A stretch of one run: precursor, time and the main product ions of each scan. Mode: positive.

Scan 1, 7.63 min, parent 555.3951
#, m/z, int (%)
1, 269.880, 31.5
2, 373.065, 33.9
3, 481.024, 32.4
4, 490.873, 34.8
5, 507.805, 43.1
6, 511.179, 100.0
7, 512.913, 30.2
8, 516.040, 31.8
9, 520.256, 30.7
10, 523.499, 29.5
11, 536.175, 89.9
12, 536.969, 36.9
13, 537.273, 46.1
14, 537.964, 46.7
15, 538.275, 73.6
16, 538.698, 49.3
17, 538.989, 55.1
18, 546.795, 28.1

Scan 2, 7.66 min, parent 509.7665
#, m/z, int (%)
1, 219.136, 4.4
2, 283.157, 4.3
3, 301.258, 6.9
4, 311.085, 7.8
5, 346.160, 27.9
6, 347.183, 5.5
7, 362.180, 10.4
8, 365.147, 6.6
9, 409.736, 5.6
10, 410.139, 100.0
11, 411.127, 26.0
12, 438.154, 4.1
13, 464.211, 21.6
14, 465.188, 7.4
15, 481.216, 98.4
16, 482.197, 26.5
17, 483.162, 4.3

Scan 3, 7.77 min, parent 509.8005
#, m/z, int (%)
1, 283.036, 5.0
2, 301.153, 6.0
3, 317.210, 6.5
4, 346.112, 27.6
5, 362.048, 11.4
6, 365.153, 8.1
7, 410.141, 73.9
8, 411.167, 26.5
9, 438.140, 7.4
10, 464.198, 30.2
11, 465.162, 5.0
12, 481.195, 100.0
13, 482.252, 23.0
14, 483.234, 8.0
15, 490.262, 5.8
16, 491.172, 15.1
17, 491.846, 6.4
18, 493.207, 6.4

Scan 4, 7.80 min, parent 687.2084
#, m/z, int (%)
1, 501.305, 27.4
2, 607.344, 27.7
3, 623.719, 30.9
4, 625.142, 40.3
5, 640.673, 36.2
6, 642.072, 40.7
7, 643.309, 91.3
8, 649.228, 49.3
9, 650.019, 31.1
10, 651.704, 36.2
11, 652.086, 31.3
12, 667.249, 72.6
13, 668.049, 39.0
14, 668.337, 100.0
15, 669.205, 46.9
16, 670.272, 36.0
17, 671.075, 45.6
18, 671.930, 27.2

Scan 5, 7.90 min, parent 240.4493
#, m/z, int (%)
1, 108.114, 24.6
2, 109.046, 100.0
3, 123.052, 5.1
4, 125.107, 32.0
5, 132.959, 5.2
6, 143.053, 22.4
7, 144.146, 7.5
8, 175.133, 6.6
9, 175.882, 13.8
10, 182.990, 11.3
11, 192.991, 17.7
12, 195.178, 13.7
13, 208.115, 9.5
14, 210.960, 12.9
15, 213.113, 17.8
16, 220.990, 31.5
17, 221.235, 26.4
18, 225.959, 17.4

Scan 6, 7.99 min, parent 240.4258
#, m/z, int (%)
1, 109.108, 51.3
2, 124.116, 47.9
3, 128.116, 24.0
4, 133.052, 49.1
5, 136.991, 89.6
6, 141.966, 73.9
7, 156.022, 68.4
8, 157.178, 37.0
9, 158.897, 69.7
10, 169.080, 23.4
11, 182.053, 33.1
12, 183.090, 96.2
13, 216.177, 14.2
14, 219.995, 100.0
15, 220.932, 91.8
16, 222.020, 20.6
17, 224.179, 36.9
18, 238.834, 51.2

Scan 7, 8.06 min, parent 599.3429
#, m/z, int (%)
1, 261.013, 37.4
2, 317.241, 35.1
3, 527.306, 36.5
4, 539.317, 47.6
5, 552.966, 40.7
6, 553.465, 36.7
7, 555.322, 90.4
8, 558.297, 36.4
9, 560.152, 41.5
10, 561.770, 44.8
11, 562.001, 37.0
12, 568.272, 36.1
13, 571.244, 45.5
14, 572.225, 49.0
15, 577.793, 36.3
16, 580.123, 61.9
17, 581.151, 100.0
18, 583.223, 73.5

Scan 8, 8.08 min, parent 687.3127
#, m/z, int (%)
1, 546.266, 29.6
2, 568.236, 39.7
3, 572.741, 27.6
4, 620.161, 23.4
5, 622.651, 36.9
6, 639.970, 33.8
7, 642.191, 33.3
8, 643.223, 100.0
9, 646.701, 23.8
10, 648.855, 24.3
11, 667.362, 34.4
12, 668.302, 86.7
13, 669.102, 33.8
14, 669.305, 29.9
15, 670.240, 47.9
16, 678.175, 25.9
17, 685.195, 35.7
18, 685.378, 32.8

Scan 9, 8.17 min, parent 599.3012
#, m/z, int (%)
1, 288.084, 32.9
2, 402.147, 20.6
3, 406.054, 21.4
4, 454.555, 24.2
5, 482.195, 23.5
6, 511.229, 19.2
7, 534.839, 18.4
8, 537.286, 28.7
9, 555.224, 100.0
10, 556.326, 38.3
11, 579.323, 23.9
12, 580.245, 43.2
13, 581.204, 54.3
14, 581.945, 24.0
15, 582.248, 43.5
16, 583.368, 27.4
17, 587.149, 18.5
18, 597.294, 18.6

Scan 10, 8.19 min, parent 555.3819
#, m/z, int (%)
1, 269.298, 34.0
2, 283.122, 40.6
3, 383.928, 30.6
4, 390.460, 37.6
5, 397.199, 32.6
6, 415.241, 31.9
7, 445.818, 31.0
8, 484.145, 50.1
9, 511.092, 58.6
10, 511.298, 37.0
11, 512.149, 45.0
12, 513.190, 35.0
13, 529.275, 36.8
14, 536.117, 40.9
15, 537.143, 100.0
16, 537.785, 34.0
17, 537.967, 54.2
18, 539.018, 73.0

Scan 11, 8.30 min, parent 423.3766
#, m/z, int (%)
1, 191.116, 12.3
2, 194.979, 30.8
3, 204.960, 10.6
4, 223.075, 16.3
5, 238.983, 19.3
6, 251.065, 98.2
7, 252.156, 11.0
8, 277.116, 10.6
9, 295.146, 42.8
10, 310.089, 10.8
11, 324.325, 100.0
12, 338.192, 15.8
13, 351.056, 37.6
14, 369.005, 11.7
15, 404.223, 11.9
16, 405.256, 37.4
17, 406.119, 19.1
18, 407.320, 19.6

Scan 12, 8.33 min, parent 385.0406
#, m/z, int (%)
1, 113.143, 8.0
2, 114.132, 10.6
3, 131.121, 12.1
4, 137.071, 6.7
5, 155.095, 16.9
6, 215.049, 5.3
7, 247.085, 5.0
8, 257.141, 7.7
9, 271.021, 5.4
10, 326.262, 8.1
11, 343.289, 5.9
12, 348.256, 6.3
13, 350.292, 6.0
14, 365.245, 9.8
15, 366.087, 9.2
16, 367.283, 100.0
17, 368.341, 18.4
18, 374.728, 5.1

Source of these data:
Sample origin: Fungi
Instrument: amaZon X
Preparation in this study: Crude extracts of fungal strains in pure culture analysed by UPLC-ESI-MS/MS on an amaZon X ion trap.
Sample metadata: material: crude extract of pure fungal culture; method: UPLC-ESI-MS/MS, amaZon X; setting: root endosphere isolate
Title: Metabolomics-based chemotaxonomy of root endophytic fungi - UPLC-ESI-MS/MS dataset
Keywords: Endophytes, Fungi
